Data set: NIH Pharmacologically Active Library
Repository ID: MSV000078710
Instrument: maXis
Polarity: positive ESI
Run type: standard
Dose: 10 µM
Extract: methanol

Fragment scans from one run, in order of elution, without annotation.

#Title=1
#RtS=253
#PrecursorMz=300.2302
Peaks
mz 81.087 intens 0.163
mz 113.131 intens 0.150
mz 117.069 intens 0.239
mz 119.087 intens 0.147
mz 128.061 intens 0.153
mz 129.069 intens 0.267
mz 130.078 intens 0.203
mz 132.091 intens 0.276
mz 141.068 intens 0.166
mz 144.090 intens 0.144
mz 145.067 intens 0.245
mz 145.101 intens 0.203
mz 156.096 intens 0.166
mz 157.067 intens 0.147
mz 159.116 intens 0.199
mz 165.070 intens 0.273
mz 166.075 intens 0.746
mz 168.085 intens 0.175
mz 172.080 intens 0.221
mz 178.081 intens 0.175
mz 180.951 intens 0.187
mz 187.112 intens 1.000
mz 193.072 intens 0.221
mz 201.042 intens 0.227
mz 213.134 intens 0.218
mz 218.162 intens 0.166
mz 253.137 intens 0.184
mz 284.216 intens 0.178

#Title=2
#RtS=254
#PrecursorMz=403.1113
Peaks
mz 80.872 intens 0.076
mz 91.056 intens 0.082
mz 98.978 intens 0.079
mz 123.081 intens 0.061
mz 143.094 intens 0.067
mz 146.153 intens 0.087
mz 156.133 intens 0.059
mz 162.068 intens 0.096
mz 167.108 intens 0.078
mz 175.066 intens 0.064
mz 196.021 intens 0.085
mz 199.020 intens 0.078
mz 200.144 intens 0.081
mz 201.035 intens 0.059
mz 202.104 intens 0.059
mz 212.949 intens 0.085
mz 212.987 intens 0.057
mz 213.052 intens 1.000
mz 214.061 intens 0.152
mz 228.054 intens 0.068
mz 231.067 intens 0.163
mz 237.055 intens 0.065
mz 263.951 intens 0.071
mz 293.086 intens 0.059
mz 326.117 intens 0.068
mz 357.144 intens 0.057
mz 381.001 intens 0.070
mz 384.334 intens 0.071

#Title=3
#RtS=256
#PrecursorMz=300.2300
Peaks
mz 53.900 intens 0.076
mz 97.870 intens 0.072
mz 117.070 intens 0.313
mz 129.069 intens 0.216
mz 131.086 intens 0.107
mz 144.094 intens 0.070
mz 145.068 intens 0.093
mz 146.070 intens 0.113
mz 159.080 intens 0.204
mz 159.117 intens 0.134
mz 160.119 intens 0.088
mz 171.078 intens 0.191
mz 173.093 intens 0.137
mz 175.116 intens 0.101
mz 175.216 intens 0.070
mz 181.098 intens 0.101
mz 182.108 intens 0.111
mz 184.089 intens 0.123
mz 185.133 intens 0.093
mz 187.110 intens 1.000
mz 188.114 intens 0.090
mz 189.123 intens 0.073
mz 190.028 intens 0.079
mz 197.133 intens 0.084
mz 199.109 intens 0.076
mz 209.129 intens 0.076
mz 213.128 intens 0.104
mz 224.153 intens 0.067

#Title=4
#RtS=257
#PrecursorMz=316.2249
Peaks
mz 106.978 intens 0.554
mz 121.098 intens 0.543
mz 127.054 intens 0.533
mz 129.086 intens 0.630
mz 135.049 intens 0.533
mz 143.091 intens 0.554
mz 147.115 intens 0.489
mz 154.078 intens 0.598
mz 155.086 intens 0.750
mz 156.083 intens 0.641
mz 167.082 intens 0.511
mz 169.100 intens 0.543
mz 173.055 intens 0.543
mz 179.073 intens 0.522
mz 181.095 intens 0.511
mz 183.114 intens 0.630
mz 197.091 intens 0.761
mz 203.099 intens 0.565
mz 208.129 intens 0.598
mz 220.118 intens 0.500
mz 226.127 intens 0.587
mz 236.041 intens 0.696
mz 241.157 intens 0.598
mz 242.169 intens 0.663
mz 253.188 intens 1.000
mz 269.193 intens 0.696
mz 269.222 intens 0.500
mz 316.229 intens 0.500

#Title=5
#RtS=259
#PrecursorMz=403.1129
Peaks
mz 50.015 intens 0.056
mz 100.936 intens 0.049
mz 101.024 intens 0.056
mz 142.935 intens 0.050
mz 143.087 intens 0.047
mz 153.000 intens 0.051
mz 160.887 intens 0.050
mz 174.871 intens 0.049
mz 210.040 intens 0.047
mz 211.088 intens 0.048
mz 212.963 intens 0.043
mz 213.051 intens 1.000
mz 214.055 intens 0.219
mz 214.173 intens 0.036
mz 215.051 intens 0.052
mz 216.059 intens 0.046
mz 217.043 intens 0.036
mz 228.050 intens 0.060
mz 228.119 intens 0.043
mz 228.140 intens 0.042
mz 231.063 intens 0.261
mz 232.059 intens 0.050
mz 237.015 intens 0.041
mz 237.060 intens 0.124
mz 245.052 intens 0.054
mz 295.123 intens 0.040
mz 311.198 intens 0.059

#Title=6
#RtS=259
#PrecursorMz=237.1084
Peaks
mz 96.004 intens 0.207
mz 105.035 intens 0.216
mz 111.049 intens 0.272
mz 116.031 intens 0.202
mz 118.038 intens 0.235
mz 122.005 intens 0.469
mz 124.019 intens 0.263
mz 137.944 intens 0.253
mz 138.025 intens 0.700
mz 147.047 intens 0.258
mz 149.019 intens 0.230
mz 150.023 intens 0.362
mz 164.032 intens 0.235
mz 164.058 intens 0.207
mz 166.017 intens 0.455
mz 166.041 intens 0.244
mz 167.021 intens 0.347
mz 168.014 intens 0.221
mz 176.022 intens 0.216
mz 176.045 intens 0.207
mz 191.070 intens 0.375
mz 192.995 intens 0.366
mz 194.980 intens 0.225
mz 208.005 intens 0.700
mz 208.026 intens 0.225
mz 215.045 intens 0.301
mz 228.046 intens 0.239
mz 235.012 intens 1.000

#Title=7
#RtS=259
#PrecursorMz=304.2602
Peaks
mz 104.002 intens 0.265
mz 108.058 intens 0.178
mz 119.089 intens 0.178
mz 120.092 intens 0.198
mz 129.066 intens 0.178
mz 132.088 intens 0.209
mz 135.116 intens 0.202
mz 137.127 intens 0.198
mz 143.086 intens 0.186
mz 143.139 intens 0.178
mz 147.081 intens 0.174
mz 149.095 intens 0.292
mz 149.130 intens 0.202
mz 155.085 intens 0.545
mz 156.091 intens 0.206
mz 163.141 intens 0.190
mz 165.128 intens 0.186
mz 171.116 intens 0.289
mz 176.150 intens 0.174
mz 178.087 intens 0.182
mz 182.109 intens 0.419
mz 183.110 intens 0.221
mz 195.108 intens 0.206
mz 197.131 intens 1.000
mz 203.146 intens 0.182
mz 225.165 intens 0.202
mz 231.865 intens 0.178
mz 243.173 intens 0.202

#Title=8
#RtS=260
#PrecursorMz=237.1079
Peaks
mz 82.869 intens 0.358
mz 95.034 intens 0.307
mz 96.005 intens 0.336
mz 122.004 intens 0.343
mz 124.002 intens 0.277
mz 136.087 intens 0.328
mz 138.028 intens 0.343
mz 142.129 intens 0.467
mz 145.101 intens 0.241
mz 145.930 intens 0.372
mz 149.019 intens 0.547
mz 149.034 intens 0.372
mz 150.027 intens 0.401
mz 162.063 intens 0.328
mz 164.031 intens 1.000
mz 165.036 intens 0.365
mz 165.069 intens 0.314
mz 166.019 intens 0.839
mz 167.017 intens 0.416
mz 172.932 intens 0.285
mz 186.139 intens 0.292
mz 192.987 intens 0.416
mz 194.986 intens 0.263
mz 198.924 intens 0.307
mz 202.030 intens 0.423
mz 208.004 intens 0.715
mz 234.006 intens 0.372
mz 235.015 intens 0.752

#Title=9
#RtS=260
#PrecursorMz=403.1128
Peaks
mz 136.071 intens 0.149
mz 142.935 intens 0.202
mz 149.045 intens 0.232
mz 150.046 intens 0.179
mz 163.019 intens 0.179
mz 213.047 intens 1.000
mz 222.134 intens 0.143
mz 231.062 intens 0.167
mz 238.882 intens 0.250
mz 249.066 intens 0.214
mz 273.172 intens 0.185
mz 276.184 intens 0.238
mz 283.040 intens 0.167
mz 286.149 intens 0.190
mz 401.263 intens 0.244

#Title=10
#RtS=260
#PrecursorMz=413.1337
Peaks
mz 45.038 intens 0.173
mz 105.071 intens 0.161
mz 115.055 intens 0.251
mz 133.104 intens 0.388
mz 141.073 intens 0.146
mz 142.939 intens 1.000
mz 143.087 intens 0.152
mz 145.102 intens 0.245
mz 155.085 intens 0.239
mz 156.093 intens 0.146
mz 157.100 intens 0.514
mz 159.118 intens 0.212
mz 160.121 intens 0.224
mz 163.109 intens 0.161
mz 171.117 intens 0.224
mz 183.124 intens 0.379
mz 185.135 intens 0.146
mz 197.132 intens 0.737
mz 198.135 intens 0.304
mz 211.148 intens 0.433
mz 213.159 intens 0.323
mz 226.168 intens 0.164
mz 228.173 intens 0.146
mz 229.169 intens 0.161
mz 236.158 intens 0.152
mz 238.169 intens 0.242
mz 253.195 intens 0.534
mz 277.067 intens 0.155

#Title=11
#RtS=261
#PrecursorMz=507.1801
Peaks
mz 113.962 intens 0.307
mz 136.921 intens 0.856
mz 154.930 intens 0.143
mz 158.904 intens 0.167
mz 164.155 intens 0.153
mz 164.928 intens 0.160
mz 177.946 intens 0.150
mz 190.946 intens 0.150
mz 195.957 intens 0.317
mz 199.149 intens 0.150
mz 210.066 intens 0.153
mz 237.113 intens 0.147
mz 254.193 intens 0.167
mz 298.068 intens 0.150
mz 315.062 intens 0.160
mz 327.165 intens 0.433
mz 343.133 intens 0.153
mz 344.975 intens 0.163
mz 345.177 intens 0.207
mz 364.706 intens 0.150
mz 389.160 intens 0.150
mz 407.114 intens 0.220
mz 425.129 intens 0.203
mz 426.105 intens 0.237
mz 435.229 intens 0.150
mz 443.140 intens 0.430
mz 444.144 intens 0.227
mz 505.333 intens 1.000

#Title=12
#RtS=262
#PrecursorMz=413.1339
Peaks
mz 56.955 intens 0.201
mz 95.086 intens 0.218
mz 105.075 intens 0.213
mz 105.093 intens 0.188
mz 121.068 intens 0.239
mz 121.104 intens 0.184
mz 123.121 intens 0.197
mz 130.067 intens 0.218
mz 131.086 intens 0.197
mz 134.107 intens 0.318
mz 142.082 intens 0.209
mz 142.939 intens 1.000
mz 144.091 intens 0.184
mz 145.098 intens 0.268
mz 149.135 intens 0.222
mz 157.047 intens 0.201
mz 157.100 intens 0.301
mz 158.089 intens 0.188
mz 164.150 intens 0.201
mz 169.101 intens 0.176
mz 183.126 intens 0.213
mz 184.124 intens 0.176
mz 187.142 intens 0.188
mz 197.139 intens 0.343
mz 209.147 intens 0.218
mz 211.083 intens 0.180
mz 213.164 intens 0.213
mz 224.159 intens 0.209
